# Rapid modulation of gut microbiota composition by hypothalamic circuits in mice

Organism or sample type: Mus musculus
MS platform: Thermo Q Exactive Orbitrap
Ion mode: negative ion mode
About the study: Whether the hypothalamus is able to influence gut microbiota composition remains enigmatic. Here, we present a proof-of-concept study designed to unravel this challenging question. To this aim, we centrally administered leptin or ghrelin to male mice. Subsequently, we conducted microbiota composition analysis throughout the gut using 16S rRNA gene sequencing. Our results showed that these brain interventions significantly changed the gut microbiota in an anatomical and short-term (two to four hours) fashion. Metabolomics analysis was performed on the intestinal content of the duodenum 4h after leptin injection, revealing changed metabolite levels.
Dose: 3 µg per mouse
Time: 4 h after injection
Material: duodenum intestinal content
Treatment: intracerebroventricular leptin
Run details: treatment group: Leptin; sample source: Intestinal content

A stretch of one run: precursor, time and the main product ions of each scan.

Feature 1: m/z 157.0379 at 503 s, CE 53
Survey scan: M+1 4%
57.9521,0.101; 59.0250,0.163; 87.0067,0.113; 91.9923,0.345; 97.0053,1.000;
114.0326,0.635; 114.1352,0.123

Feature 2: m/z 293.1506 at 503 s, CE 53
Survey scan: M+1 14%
91.9892,0.719; 91.9942,0.577; 128.0811,0.561; 180.1637,0.551; 211.1291,0.552;
293.1501,1.000

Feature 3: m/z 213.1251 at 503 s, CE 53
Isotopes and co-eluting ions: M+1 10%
91.9912,1.000; 116.0069,0.141; 116.8361,0.137; 172.8499,0.130; 213.1262,0.238

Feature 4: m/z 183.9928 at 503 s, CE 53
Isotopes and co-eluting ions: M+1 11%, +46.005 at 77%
68.9959,1.000; 69.9994,0.507; 80.9949,0.119; 91.9922,0.230

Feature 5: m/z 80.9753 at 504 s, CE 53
50.6888,0.771; 51.1865,0.808; 64.6178,0.969; 75.5686,1.000

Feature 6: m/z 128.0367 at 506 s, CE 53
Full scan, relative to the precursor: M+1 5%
57.7560,0.087; 65.0184,0.071; 71.2381,0.092; 81.8585,0.092; 91.9930,0.164;
128.0367,1.000

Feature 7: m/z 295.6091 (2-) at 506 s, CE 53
79.9577,0.671; 80.9656,0.071; 91.9896,0.063; 96.9611,1.000; 106.9820,0.046;
295.6096,0.077; 494.2600,0.204

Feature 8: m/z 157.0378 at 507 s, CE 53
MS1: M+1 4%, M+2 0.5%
67.2684,0.537; 98.0092,1.000; 99.5884,0.650

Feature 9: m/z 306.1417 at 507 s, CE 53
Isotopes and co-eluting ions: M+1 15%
56.9099,0.218; 62.9751,0.214; 91.9914,0.428; 97.0052,1.000; 114.0322,0.392;
234.8734,0.275

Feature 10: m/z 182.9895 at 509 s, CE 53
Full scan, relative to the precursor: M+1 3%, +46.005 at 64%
68.9958,1.000; 112.9871,0.238

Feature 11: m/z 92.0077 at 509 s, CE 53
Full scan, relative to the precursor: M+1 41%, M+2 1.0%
55.8252,0.654; 73.4808,0.661; 86.6910,1.000

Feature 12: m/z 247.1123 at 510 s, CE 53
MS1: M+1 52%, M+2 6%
91.9928,0.596; 132.0924,0.195; 133.9249,0.174; 199.1099,0.394; 247.1127,1.000

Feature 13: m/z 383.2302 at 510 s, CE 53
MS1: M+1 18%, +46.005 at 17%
63.0457,0.240; 73.0412,0.281; 91.9886,0.354; 91.9932,0.427; 114.0575,0.639;
135.1546,0.229; 162.0118,0.265; 183.1509,0.292; 198.7776,0.283; 383.2312,1.000

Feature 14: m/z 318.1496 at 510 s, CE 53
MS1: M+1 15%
88.0411,1.000; 91.9917,0.631; 111.8919,0.150; 143.1565,0.151; 195.0784,0.146;
278.1288,0.173; 318.1488,0.946

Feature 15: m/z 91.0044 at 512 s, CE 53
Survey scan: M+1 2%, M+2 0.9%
54.8057,0.724; 57.9445,0.776; 62.3017,0.760; 64.3462,0.793; 69.9099,0.833;
74.9024,1.000; 81.4441,0.825; 83.8427,0.918

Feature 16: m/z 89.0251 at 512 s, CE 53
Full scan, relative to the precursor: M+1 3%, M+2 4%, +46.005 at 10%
71.0139,0.028; 79.0531,0.017; 80.0178,0.015; 89.0251,1.000

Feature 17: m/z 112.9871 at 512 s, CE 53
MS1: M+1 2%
68.9958,1.000

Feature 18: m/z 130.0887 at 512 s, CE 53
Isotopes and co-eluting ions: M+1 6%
88.0410,0.052; 91.9901,0.121; 95.0241,0.039; 109.9257,0.041; 130.0888,1.000

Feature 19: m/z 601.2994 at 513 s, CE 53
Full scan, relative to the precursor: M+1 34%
81.0225,0.232; 82.0302,0.078; 88.0410,0.937; 91.9894,0.119; 96.0466,0.236;
98.0258,0.145; 102.9351,0.077; 109.0184,0.142; 115.0890,0.131; 138.0938,0.100;
166.0884,0.146; 172.1105,0.278; 183.1156,0.101; 193.1366,0.111; 313.2720,0.108;
397.0422,0.110; 559.4657,0.106; 601.2993,1.000

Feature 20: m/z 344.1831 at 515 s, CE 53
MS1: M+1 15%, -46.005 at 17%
61.9884,1.000; 81.0227,0.258; 91.9909,0.756; 130.0890,0.542; 290.7325,0.294;
300.1909,0.336; 301.1198,0.256; 344.1844,0.592

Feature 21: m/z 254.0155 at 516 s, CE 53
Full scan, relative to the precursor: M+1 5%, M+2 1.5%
61.9883,1.000

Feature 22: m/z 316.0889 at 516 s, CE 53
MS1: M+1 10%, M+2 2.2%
61.9884,1.000; 91.9914,0.078

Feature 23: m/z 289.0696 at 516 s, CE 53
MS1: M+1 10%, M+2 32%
79.9579,1.000; 80.9657,0.821; 91.9889,0.244; 91.9937,0.353

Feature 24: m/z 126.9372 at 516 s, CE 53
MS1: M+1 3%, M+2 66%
51.1247,0.143; 52.5861,0.152; 54.3691,0.165; 55.9012,0.177; 56.5239,0.155;
82.9466,1.000; 84.3528,0.162; 85.0139,0.159; 86.6890,0.236; 103.7323,0.163

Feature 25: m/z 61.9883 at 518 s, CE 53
61.9883,1.000

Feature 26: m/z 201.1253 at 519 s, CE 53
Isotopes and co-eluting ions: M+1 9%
59.9772,0.038; 87.0571,0.185; 91.9888,0.069; 130.0885,0.349; 130.1384,0.041;
140.1097,0.081; 157.1357,0.437; 201.1254,1.000

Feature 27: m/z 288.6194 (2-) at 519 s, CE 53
51.5581,0.120; 64.7775,0.097; 79.9578,0.632; 80.9657,1.000; 89.9967,0.102;
91.9880,0.100; 91.9933,0.195; 92.9760,0.096; 94.0176,0.108; 99.3810,0.115;
100.3200,0.087; 108.9011,0.109; 181.5766,0.117; 328.4032,0.116; 387.0308,0.120;
496.2758,0.578

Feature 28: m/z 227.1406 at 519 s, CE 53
59.0139,0.501; 59.9238,0.308; 66.0352,0.375; 70.0682,0.329; 71.0141,0.692;
85.8778,0.369; 87.0095,0.559; 91.9903,0.878; 112.9898,1.000; 114.0576,0.405;
175.0273,0.387

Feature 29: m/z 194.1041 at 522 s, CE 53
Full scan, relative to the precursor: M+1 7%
91.9921,1.000; 102.9511,0.292; 121.9120,0.283; 140.8144,0.333; 181.0784,0.258

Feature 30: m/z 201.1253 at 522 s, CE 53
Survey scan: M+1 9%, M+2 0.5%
74.0313,0.377; 79.9581,0.427; 91.9880,1.000; 91.9941,0.917

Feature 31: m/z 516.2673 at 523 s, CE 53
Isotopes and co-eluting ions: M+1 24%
73.0412,0.368; 88.0413,0.218; 91.9877,0.256; 91.9938,0.406; 202.1561,0.159;
207.1521,0.183; 224.1784,0.213; 242.1885,0.280; 343.9422,0.164; 516.2672,1.000

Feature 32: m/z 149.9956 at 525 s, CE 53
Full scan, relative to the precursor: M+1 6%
59.9946,0.830; 73.0816,0.938; 80.1948,0.922; 108.8137,0.888; 134.4333,1.000;
141.6637,0.864

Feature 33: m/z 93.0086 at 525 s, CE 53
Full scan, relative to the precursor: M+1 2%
50.3425,0.521; 59.4638,0.500; 60.4008,0.493; 65.0147,1.000; 93.0103,0.636

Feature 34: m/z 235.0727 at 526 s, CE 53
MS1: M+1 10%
62.0336,0.325; 62.0440,0.382; 91.9933,0.577; 130.0681,0.871; 144.0472,0.618;
154.0867,0.428; 174.0580,1.000; 190.0510,0.415; 220.7961,0.353

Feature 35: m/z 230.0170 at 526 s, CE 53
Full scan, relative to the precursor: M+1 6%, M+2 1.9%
61.9884,0.570; 68.9958,1.000; 69.0093,0.153; 69.9993,0.316; 91.9894,0.279;
112.9875,0.171; 113.9900,0.219; 124.0163,0.142; 167.0225,0.675; 226.1535,0.173

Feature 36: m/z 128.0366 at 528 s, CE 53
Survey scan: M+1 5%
66.8905,0.111; 67.0415,0.108; 108.9499,0.135; 121.1581,0.122; 128.0370,1.000

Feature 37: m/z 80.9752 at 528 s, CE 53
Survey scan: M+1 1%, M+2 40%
55.7479,0.860; 55.8785,0.768; 62.9277,0.878; 70.2581,0.916; 71.0603,1.000

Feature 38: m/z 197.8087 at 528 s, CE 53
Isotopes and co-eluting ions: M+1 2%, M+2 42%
50.9411,0.095; 91.9887,0.159; 91.9942,0.149; 104.0720,0.112; 113.8835,0.112;
160.8437,0.455; 162.8407,1.000; 197.8085,0.599

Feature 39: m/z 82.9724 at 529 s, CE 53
52.0766,0.448; 60.0761,0.528; 66.9594,1.000; 71.0392,0.523

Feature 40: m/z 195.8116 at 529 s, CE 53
91.9906,0.792; 160.8433,1.000; 167.1232,0.119; 195.8118,0.164

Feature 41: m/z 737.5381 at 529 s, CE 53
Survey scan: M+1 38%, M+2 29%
78.9594,1.000

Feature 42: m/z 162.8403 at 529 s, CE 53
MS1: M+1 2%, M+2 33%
82.9569,0.084; 91.9923,0.094; 156.9498,0.087; 162.8408,1.000

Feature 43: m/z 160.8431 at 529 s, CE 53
68.0648,0.057; 91.9915,0.114; 141.0221,0.073; 144.1839,0.059; 160.8434,1.000

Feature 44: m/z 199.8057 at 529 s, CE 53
59.7270,0.425; 64.1567,0.349; 74.2069,0.441; 91.9908,1.000; 162.8409,0.563;
164.8376,0.433; 184.2915,0.419

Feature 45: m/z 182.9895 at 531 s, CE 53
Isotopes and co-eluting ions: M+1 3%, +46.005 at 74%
68.9959,1.000; 112.9872,0.244

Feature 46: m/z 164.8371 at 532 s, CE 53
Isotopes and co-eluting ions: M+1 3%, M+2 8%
79.9548,0.086; 91.9912,0.276; 106.0713,0.104; 164.8371,1.000

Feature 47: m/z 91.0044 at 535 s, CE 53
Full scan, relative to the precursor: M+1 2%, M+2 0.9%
53.2377,0.994; 73.4181,1.000

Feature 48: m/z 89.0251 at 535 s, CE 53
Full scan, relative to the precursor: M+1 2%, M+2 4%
51.7078,0.018; 52.3137,0.017; 52.5014,0.020; 56.8402,0.017; 60.2395,0.020;
60.9417,0.019; 61.2764,0.020; 65.4236,0.020; 71.0140,0.023; 77.1330,0.020;
81.7040,0.023; 89.0251,1.000

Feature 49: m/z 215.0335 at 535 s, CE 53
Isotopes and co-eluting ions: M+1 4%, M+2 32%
55.0876,0.677; 66.2615,0.749; 69.4816,0.707; 74.1348,0.789; 80.9202,0.810;
86.8177,0.810; 183.6510,1.000

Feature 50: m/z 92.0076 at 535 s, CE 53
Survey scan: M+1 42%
53.3921,0.815; 53.7736,0.725; 80.1839,1.000

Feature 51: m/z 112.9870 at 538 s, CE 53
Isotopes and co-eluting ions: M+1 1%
68.9958,1.000; 112.9872,0.049

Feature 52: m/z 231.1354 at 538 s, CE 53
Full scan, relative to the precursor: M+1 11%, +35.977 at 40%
68.9960,0.079; 73.0411,0.172; 76.1102,0.048; 91.9886,0.096; 91.9939,0.083;
130.0887,1.000; 143.1206,0.226; 187.1101,0.445; 231.1355,0.314

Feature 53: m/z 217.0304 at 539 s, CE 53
91.9881,0.814; 91.9931,1.000; 101.9971,0.645; 123.1221,0.703; 170.1750,0.583

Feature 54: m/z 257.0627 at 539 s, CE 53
59.4517,0.271; 59.6479,0.318; 61.1409,0.322; 91.9929,1.000; 114.0279,0.401;
150.3600,0.306; 192.2077,0.394

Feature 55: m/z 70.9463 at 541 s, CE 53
66.4500,1.000

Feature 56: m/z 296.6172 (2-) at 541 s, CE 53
79.9578,0.692; 80.9656,0.066; 96.9611,1.000; 106.9821,0.058; 296.6176,0.234;
496.2744,0.201

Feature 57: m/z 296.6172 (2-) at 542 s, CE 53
79.9578,0.691; 80.9656,0.073; 96.9611,1.000; 106.9821,0.054; 296.6174,0.179;
496.2745,0.147; 497.2777,0.063

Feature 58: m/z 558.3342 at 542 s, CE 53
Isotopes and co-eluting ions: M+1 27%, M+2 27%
78.9594,1.000; 79.9577,0.276; 91.9936,0.061; 96.9611,0.335; 283.2646,0.171;
284.2678,0.403; 509.3462,0.195

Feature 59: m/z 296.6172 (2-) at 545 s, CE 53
79.9578,0.699; 80.9656,0.073; 81.9537,0.114; 96.9612,1.000; 98.9570,0.148;
106.9822,0.058; 497.2772,0.133; 498.2750,0.069

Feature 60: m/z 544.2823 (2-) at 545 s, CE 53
79.9578,0.642; 80.9657,0.067; 96.9612,1.000; 106.9822,0.061; 296.6174,0.264;
496.2741,0.318; 544.2828,0.181

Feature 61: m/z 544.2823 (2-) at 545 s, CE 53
79.9577,0.680; 80.9656,0.053; 96.9611,1.000; 106.9822,0.059; 296.6178,0.172;
297.1190,0.083; 496.2744,0.201; 497.2774,0.090; 544.2829,0.062

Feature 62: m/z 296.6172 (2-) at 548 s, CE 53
79.9578,0.716; 80.9656,0.073; 81.9536,0.105; 96.9612,1.000; 98.9570,0.136;
106.9822,0.050; 497.2780,0.127; 498.2751,0.055

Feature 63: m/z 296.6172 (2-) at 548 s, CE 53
79.9578,0.743; 80.9656,0.062; 81.9536,0.103; 96.9611,1.000; 98.9570,0.153;
106.9820,0.052; 496.2751,0.040; 497.2773,0.146; 498.2768,0.059

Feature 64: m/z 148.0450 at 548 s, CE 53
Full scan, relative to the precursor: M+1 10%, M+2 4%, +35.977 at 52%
56.7198,0.812; 57.6177,0.846; 91.9917,1.000; 119.4670,0.891

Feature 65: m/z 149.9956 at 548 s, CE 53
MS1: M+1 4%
57.3311,0.481; 62.1140,0.504; 62.5593,0.492; 62.8137,0.509; 64.2978,0.553;
68.6721,0.599; 76.9966,0.579; 78.4358,0.588; 91.9927,1.000; 149.9960,0.991

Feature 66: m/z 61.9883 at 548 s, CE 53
61.9883,1.000

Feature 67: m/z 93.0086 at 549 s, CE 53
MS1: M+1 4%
54.3919,0.522; 54.5344,0.623; 57.2142,0.603; 63.1738,0.534; 65.0145,1.000;
67.2889,0.502; 74.6724,0.662; 93.0104,0.881

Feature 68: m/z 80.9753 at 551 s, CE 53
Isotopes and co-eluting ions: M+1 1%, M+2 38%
56.3682,0.892; 58.5006,1.000; 64.3890,0.866

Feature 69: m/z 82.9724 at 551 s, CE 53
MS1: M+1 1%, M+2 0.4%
54.0665,0.248; 66.9593,1.000

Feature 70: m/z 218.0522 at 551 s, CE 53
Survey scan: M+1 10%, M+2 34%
72.7001,0.800; 141.5123,0.976; 147.7444,1.000

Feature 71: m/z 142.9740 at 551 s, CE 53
57.0664,0.579; 72.9434,1.000; 86.6987,0.661; 87.1371,0.682; 88.6232,0.632;
110.2305,0.700; 117.7152,0.557

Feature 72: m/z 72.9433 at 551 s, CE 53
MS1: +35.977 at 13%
54.8066,0.575; 56.8991,0.495; 57.4378,0.567; 64.5491,0.554; 68.2879,0.588;
72.9434,1.000

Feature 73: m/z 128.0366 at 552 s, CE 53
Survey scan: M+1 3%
52.0983,0.089; 53.4325,0.079; 57.7710,0.069; 62.3471,0.087; 79.2767,0.086;
91.9916,0.132; 123.8080,0.103; 128.0370,1.000

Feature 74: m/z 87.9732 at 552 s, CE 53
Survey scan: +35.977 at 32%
61.5089,0.969; 75.7183,0.929; 80.2947,0.972; 81.7121,0.906; 82.6815,1.000
